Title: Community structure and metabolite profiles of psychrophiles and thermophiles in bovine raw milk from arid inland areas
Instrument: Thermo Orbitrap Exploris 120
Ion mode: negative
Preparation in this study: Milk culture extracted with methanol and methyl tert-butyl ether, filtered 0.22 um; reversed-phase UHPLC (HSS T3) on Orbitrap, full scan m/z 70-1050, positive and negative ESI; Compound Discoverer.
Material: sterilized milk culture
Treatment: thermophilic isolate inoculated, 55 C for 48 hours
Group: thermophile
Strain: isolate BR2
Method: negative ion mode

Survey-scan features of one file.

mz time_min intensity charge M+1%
355.322 7.34 1.5e5 - -
745.393 7.34 1.2e5 - -
622.193 7.34 1.1e5 - -
679.458 7.35 1.8e5 - -
845.430 7.35 1.6e5 - -
742.623 7.35 1.1e5 - -
931.614 7.35 1.0e5 - -
215.860 7.35 1.0e5 - -
791.501 7.35 1.5e5 - -
745.461 7.35 1.5e5 - -
472.867 7.35 1.4e5 - -
903.754 7.35 1.4e5 - -
700.610 7.36 1.5e5 - -
891.175 7.36 1.4e5 - -
467.449 7.36 1.3e5 - -
754.374 7.36 1.2e5 - -
399.276 7.36 1.2e5 - -
640.282 7.36 1.1e5 - -
956.602 7.37 1.4e5 - -
509.459 7.37 1.4e5 - -
938.721 7.37 1.4e5 - -
305.198 7.37 1.3e5 - -
740.483 7.37 1.3e5 - -
774.182 7.38 1.4e5 - -
303.234 7.38 1.6e5 - -
902.207 7.38 1.3e5 - -
866.594 7.38 1.3e5 - -
719.356 7.38 1.2e5 - -
766.539 7.39 1.1e5 - -
709.327 7.39 1.1e5 - -
645.270 7.39 8.9e4 - -
710.169 7.39 1.5e5 - -
459.329 7.39 1.5e5 - -
949.418 7.39 1.5e5 - -
579.145 7.39 1.3e5 - -
622.193 7.39 1.3e5 - -
473.368 7.39 1.1e5 - -
716.161 7.39 1.1e5 - -
838.463 7.40 1.6e5 - -
377.249 7.40 1.5e5 - -
100.961 7.40 1.5e5 - -
701.422 7.40 1.4e5 - -
763.580 7.40 1.3e5 - -
520.179 7.40 1.2e5 - -
451.311 7.40 1.2e5 - -
137.987 7.40 1.1e5 - -
939.795 7.40 1.0e5 - -
470.215 7.40 9.9e4 - -
814.553 7.40 9.0e4 - -
860.701 7.40 1.3e5 - -
800.552 7.40 1.1e5 - -
576.187 7.40 1.0e5 - -
640.281 7.41 1.7e5 - -
644.495 7.41 1.5e5 - -
817.325 7.41 8.4e4 - -
100.926 7.41 1.3e5 - -
370.162 7.42 1.2e5 - -
587.259 7.42 1.8e5 - -
753.229 7.42 1.7e5 1 69
327.113 7.42 9.1e4 - -
604.482 7.43 1.2e5 - -
831.477 7.43 1.2e5 - -
381.338 7.43 9.5e4 - -
827.164 7.43 1.7e5 - -
381.375 7.43 1.5e5 - -
327.291 7.43 1.4e5 - -
754.373 7.43 1.3e5 - -
766.473 7.43 1.0e5 - -
891.174 7.44 1.3e5 - -
601.222 7.44 1.1e5 - -
793.285 7.44 1.5e5 - -
745.641 7.44 1.5e5 - -
833.522 7.44 1.2e5 - -
977.739 7.44 1.1e5 - -
163.113 7.45 1.6e5 - -
511.098 7.45 1.1e5 - -
987.764 7.45 1.1e5 - -
938.719 7.45 1.3e5 - -
820.416 7.45 1.2e5 - -
763.150 7.46 1.7e5 - -
718.477 7.46 1.5e5 - -
861.653 7.46 1.4e5 - -
914.787 7.46 1.3e5 - -
831.477 7.46 1.2e5 - -
682.512 7.46 1.0e5 - -
611.163 7.47 1.3e5 - -
725.160 7.47 1.3e5 - -
814.554 7.47 9.2e4 - -
645.270 7.48 9.5e4 - -
873.463 7.48 1.2e5 - -
